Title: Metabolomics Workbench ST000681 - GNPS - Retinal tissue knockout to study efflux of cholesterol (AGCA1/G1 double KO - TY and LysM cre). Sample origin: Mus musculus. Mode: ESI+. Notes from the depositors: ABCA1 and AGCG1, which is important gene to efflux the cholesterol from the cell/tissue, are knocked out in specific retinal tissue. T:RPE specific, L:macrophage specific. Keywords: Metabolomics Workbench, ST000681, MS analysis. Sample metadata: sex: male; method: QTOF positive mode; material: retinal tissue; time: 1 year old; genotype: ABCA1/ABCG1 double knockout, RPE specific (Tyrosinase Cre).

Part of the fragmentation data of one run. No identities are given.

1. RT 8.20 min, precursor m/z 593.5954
301.1417 1.000 | 593.5923 0.183 | 520.5069 0.157 | 429.2331 0.083 | 310.3132 0.078 | 264.2678 0.067 | 429.3734 0.064 | 429.2588 0.039 | 337.2217 0.039 | 367.2074 0.036 | 429.2148 0.035 | 354.2030 0.032 | 354.2890 0.032 | 327.3368 0.030 | 59.0622 0.030 | 309.3227 0.030 | 280.2713 0.026 | 429.3524 0.026 | 520.5513 0.024 | 300.1860 0.022 | 354.2446 0.018 | 429.3381 0.017

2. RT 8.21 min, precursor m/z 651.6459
640.6205 1.000 | 301.1405 0.917 | 590.5875 0.507 | 622.6091 0.401 | 593.6060 0.288 | 264.2670 0.261 | 310.3140 0.153 | 608.6003 0.148 | 640.4763 0.135 | 623.3123 0.133 | 429.3244 0.126 | 593.4032 0.124 | 429.2413 0.123 | 250.2508 0.110 | 593.4702 0.108 | 608.3926 0.099 | 593.5682 0.096 | 591.5641 0.086 | 282.2879 0.082 | 59.0636 0.079 | 327.3472 0.076 | 429.3773 0.074

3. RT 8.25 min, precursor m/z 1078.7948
1068.7416 1.000 | 1020.7440 0.480 | 1009.6687 0.374 | 885.6744 0.319 | 1078.7960 0.160 | 1069.7474 0.035 | 863.6876 0.023 | 184.0732 0.022

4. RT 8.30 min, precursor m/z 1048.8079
184.0744 1.000 | 185.0771 0.356 | 1045.4203 0.343 | 1031.7903 0.177 | 186.0790 0.114 | 652.5412 0.113 | 972.7488 0.102 | 651.5350 0.051 | 282.2807 0.045

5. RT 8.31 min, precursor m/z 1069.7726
1010.6717 1.000 | 886.6796 0.628 | 1048.7676 0.139 | 1066.3284 0.099 | 1009.6654 0.095 | 885.6752 0.086 | 864.6950 0.045

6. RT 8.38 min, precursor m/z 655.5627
619.5281 1.000 | 655.5681 0.393 | 579.5362 0.281 | 636.6324 0.123 | 635.5001 0.084 | 311.2365 0.066 | 614.5694 0.036 | 637.6392 0.033 | 635.5998 0.029 | 59.0636 0.027 | 293.2283 0.023 | 300.2907 0.020 | 313.2712 0.017 | 385.2769 0.017 | 638.3085 0.016 | 637.5776 0.015 | 637.5530 0.015 | 619.6086 0.014 | 264.2715 0.013 | 341.3136 0.012 | 387.2887 0.012 | 282.2872 0.011

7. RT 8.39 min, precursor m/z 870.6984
670.6095 1.000 | 870.6940 0.950 | 681.6658 0.527 | 184.0737 0.157 | 664.4588 0.078 | 608.3936 0.026 | 496.2742 0.015 | 604.6019 0.013 | 605.6074 0.012 | 552.3267 0.011 | 619.5215 0.010

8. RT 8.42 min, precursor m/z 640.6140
605.5518 1.000 | 341.3061 0.549 | 339.2912 0.544 | 604.6050 0.478 | 264.2700 0.189 | 548.4251 0.114 | 623.5596 0.099 | 586.5941 0.043 | 282.2808 0.029 | 604.5340 0.021 | 367.3227 0.020 | 313.2755 0.020 | 252.2700 0.018 | 265.2535 0.013 | 292.2998 0.011 | 267.2691 0.010

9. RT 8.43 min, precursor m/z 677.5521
671.6143 1.000 | 677.5444 0.165 | 630.6165 0.143 | 648.6281 0.028 | 579.5320 0.021 | 612.6110 0.020 | 671.5450 0.019 | 264.2714 0.019 | 660.5574 0.013 | 660.5891 0.013

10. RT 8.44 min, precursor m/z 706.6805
706.6815 1.000 | 671.6132 0.348 | 680.6632 0.280 | 686.5828 0.225 | 59.0637 0.201 | 663.4557 0.099 | 677.5476 0.090 | 391.2856 0.075 | 630.6161 0.065 | 385.3324 0.032 | 279.1605 0.031 | 149.0243 0.028 | 686.4415 0.027 | 551.3325 0.025 | 607.3932 0.024 | 495.2614 0.023 | 651.6020 0.023 | 648.6302 0.017 | 680.4841 0.015 | 579.5336 0.013 | 604.6052 0.013 | 669.5978 0.008

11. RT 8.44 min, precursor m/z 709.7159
706.6829 1.000 | 671.6108 0.188 | 680.6700 0.176 | 709.7092 0.148 | 686.5896 0.134 | 88.1136 0.063 | 630.6177 0.057 | 677.5483 0.054 | 663.4510 0.053 | 385.3328 0.028 | 391.2905 0.026 | 607.3958 0.019 | 706.5370 0.019 | 604.5980 0.018 | 264.2642 0.016 | 551.3265 0.015 | 669.6133 0.015 | 495.2599 0.014 | 622.6053 0.014 | 680.3542 0.013 | 648.6343 0.013 | 651.6093 0.012

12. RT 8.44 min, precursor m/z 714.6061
706.6787 1.000 | 709.7145 0.198 | 671.6161 0.195 | 680.6602 0.131 | 686.5837 0.112 | 630.6148 0.075 | 677.5402 0.061 | 604.6038 0.051 | 369.3360 0.041 | 663.4717 0.040 | 663.4413 0.038 | 709.6599 0.029 | 391.2915 0.028 | 709.4227 0.027 | 551.3295 0.026 | 385.3312 0.022 | 607.4240 0.020 | 709.6137 0.020 | 264.2663 0.019 | 680.5433 0.019 | 651.5995 0.016 | 648.6213 0.015

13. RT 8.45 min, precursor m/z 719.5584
706.6800 1.000 | 709.7179 0.180 | 671.6165 0.138 | 714.6055 0.083 | 663.4534 0.077 | 680.6534 0.072 | 369.3357 0.062 | 686.5832 0.056 | 677.5723 0.048 | 677.5465 0.048 | 680.6840 0.047 | 714.6461 0.040 | 709.4288 0.038 | 630.6207 0.038 | 686.6094 0.034 | 604.5940 0.033 | 686.4182 0.033 | 677.6437 0.023 | 651.5938 0.023 | 599.4985 0.022 | 679.5649 0.021 | 706.5808 0.021

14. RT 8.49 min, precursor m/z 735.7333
646.5457 1.000 | 630.6183 0.389 | 735.7308 0.342 | 184.0731 0.311 | 361.2746 0.144 | 534.5217 0.089 | 88.1135 0.071 | 629.5499 0.053 | 185.0768 0.051 | 264.2687 0.037 | 646.4686 0.029 | 262.2504 0.024 | 612.6078 0.023 | 630.5547 0.022 | 648.6237 0.021 | 628.6025 0.020 | 516.5168 0.010 | 269.2291 0.010

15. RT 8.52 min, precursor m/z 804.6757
804.6813 1.000 | 366.2636 0.439 | 413.2674 0.282 | 414.2713 0.282 | 184.0726 0.198 | 279.0956 0.042 | 744.4694 0.021 | 369.3521 0.014 | 619.5784 0.011 | 331.2080 0.011 | 787.7067 0.009 | 301.1409 0.009 | 385.2797 0.009 | 787.4728 0.009 | 744.5093 0.008 | 663.5721 0.008 | 802.1408 0.007 | 746.6671 0.007 | 366.2081 0.007 | 745.4651 0.007 | 219.0587 0.007 | 670.6031 0.007

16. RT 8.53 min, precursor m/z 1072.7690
1072.7666 1.000 | 804.6818 0.279 | 804.5602 0.136 | 414.2714 0.054 | 413.2674 0.051 | 184.0739 0.045 | 1013.6851 0.027 | 366.2643 0.024 | 889.6826 0.016 | 1069.3522 0.007

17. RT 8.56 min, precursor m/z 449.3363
413.2689 1.000 | 59.0631 0.672 | 449.3360 0.235 | 149.0239 0.134 | 301.1431 0.065 | 303.1438 0.029 | 189.0172 0.014

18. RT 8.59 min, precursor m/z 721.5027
579.5355 1.000 | 721.5061 0.168 | 694.5402 0.163 | 568.5650 0.131 | 694.6932 0.050 | 407.2579 0.018 | 59.0638 0.018 | 253.2536 0.016 | 580.5438 0.016 | 677.5054 0.014 | 311.2936 0.013 | 284.2886 0.010

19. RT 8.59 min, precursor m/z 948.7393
948.7404 1.000 | 579.5352 0.440 | 721.5011 0.136 | 184.0734 0.133 | 694.5369 0.083 | 568.5686 0.063 | 694.6784 0.032 | 580.5432 0.022 | 721.6582 0.014 | 670.6128 0.010 | 407.2590 0.007 | 677.5021 0.006

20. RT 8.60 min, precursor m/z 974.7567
974.7556 1.000 | 948.7446 0.122 | 184.0735 0.107 | 579.5377 0.026 | 971.6465 0.014 | 721.4994 0.010 | 694.5401 0.005

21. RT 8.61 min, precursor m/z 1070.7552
1070.7537 1.000 | 1011.6812 0.194 | 887.6889 0.116 | 1068.7456 0.046 | 1048.7743 0.027 | 1067.3323 0.022 | 1069.2507 0.010 | 865.7034 0.010 | 1012.6796 0.006

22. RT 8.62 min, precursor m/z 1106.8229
1048.7716 1.000 | 1106.8271 0.372 | 1070.7574 0.221 | 1011.6860 0.085 | 887.6936 0.067 | 184.0735 0.035

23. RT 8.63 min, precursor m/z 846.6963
846.6907 1.000 | 439.3766 0.845 | 656.5784 0.781 | 184.0736 0.216 | 411.3484 0.160 | 467.4101 0.135 | 788.6239 0.131 | 495.4402 0.098 | 383.3157 0.082 | 656.4128 0.033 | 183.1729 0.032 | 656.4873 0.017 | 656.5212 0.013 | 639.4437 0.013 | 591.3870 0.011 | 437.9999 0.011 | 661.6141 0.011 | 325.0392 0.010 | 656.3436 0.009

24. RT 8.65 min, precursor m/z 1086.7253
1086.7314 1.000 | 996.7355 0.310 | 1027.6503 0.118 | 1045.7484 0.070 | 1075.7935 0.046 | 937.6672 0.026 | 1076.7980 0.025 | 1074.7911 0.022 | 813.6754 0.014 | 903.6672 0.011 | 1069.6559 0.006

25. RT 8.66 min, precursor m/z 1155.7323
1155.7374 1.000 | 1086.7334 0.907 | 1070.7550 0.214 | 1097.7765 0.135 | 1027.6603 0.115 | 996.7419 0.081 | 1075.7976 0.050 | 1096.7760 0.037 | 1098.7843 0.035 | 1076.7991 0.030 | 1074.7952 0.021 | 1011.6889 0.020 | 1073.7667 0.018 | 1038.7004 0.016 | 1111.7581 0.015 | 903.6622 0.013 | 1071.7686 0.012 | 887.6906 0.011

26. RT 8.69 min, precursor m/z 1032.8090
1000.7761 1.000 | 974.7579 0.236 | 1032.7981 0.127 | 184.0737 0.079

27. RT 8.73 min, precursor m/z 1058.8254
1000.7679 1.000 | 1058.8225 0.538 | 492.4091 0.180 | 184.0743 0.070 | 363.1743 0.036 | 475.2973 0.030 | 492.3252 0.025 | 651.5355 0.020 | 492.5250 0.019 | 1047.7590 0.017 | 419.2283 0.015 | 307.1086 0.014 | 1046.7568 0.013 | 143.1556 0.010

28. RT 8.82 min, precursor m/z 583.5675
478.3897 1.000 | 391.2846 0.142 | 313.2746 0.115 | 565.5470 0.089 | 583.5627 0.087 | 149.0237 0.053 | 565.5731 0.035 | 279.1574 0.029 | 478.2367 0.022 | 478.2722 0.020 | 301.1460 0.012 | 341.3039 0.011

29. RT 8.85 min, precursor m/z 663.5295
632.6362 1.000 | 264.2701 0.513 | 607.5646 0.271 | 650.6427 0.224 | 614.6235 0.106 | 663.5299 0.095 | 282.2786 0.085 | 607.3979 0.044 | 252.2689 0.039 | 602.6270 0.030 | 642.6116 0.027 | 292.3011 0.025 | 551.3270 0.024 | 341.3073 0.021 | 368.3915 0.018 | 650.5625 0.015 | 495.2628 0.012

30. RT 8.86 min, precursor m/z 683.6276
632.6360 1.000 | 658.6516 0.355 | 663.4521 0.248 | 607.5717 0.213 | 264.2675 0.210 | 663.5344 0.167 | 676.6622 0.160 | 650.6581 0.160 | 292.3011 0.143 | 551.3299 0.126 | 633.5898 0.124 | 614.6299 0.104 | 495.2737 0.095 | 668.5949 0.092 | 607.3961 0.069 | 650.6398 0.059 | 59.0634 0.058 | 341.3109 0.055 | 668.5256 0.052 | 640.6434 0.047 | 676.6143 0.047 | 663.4850 0.045
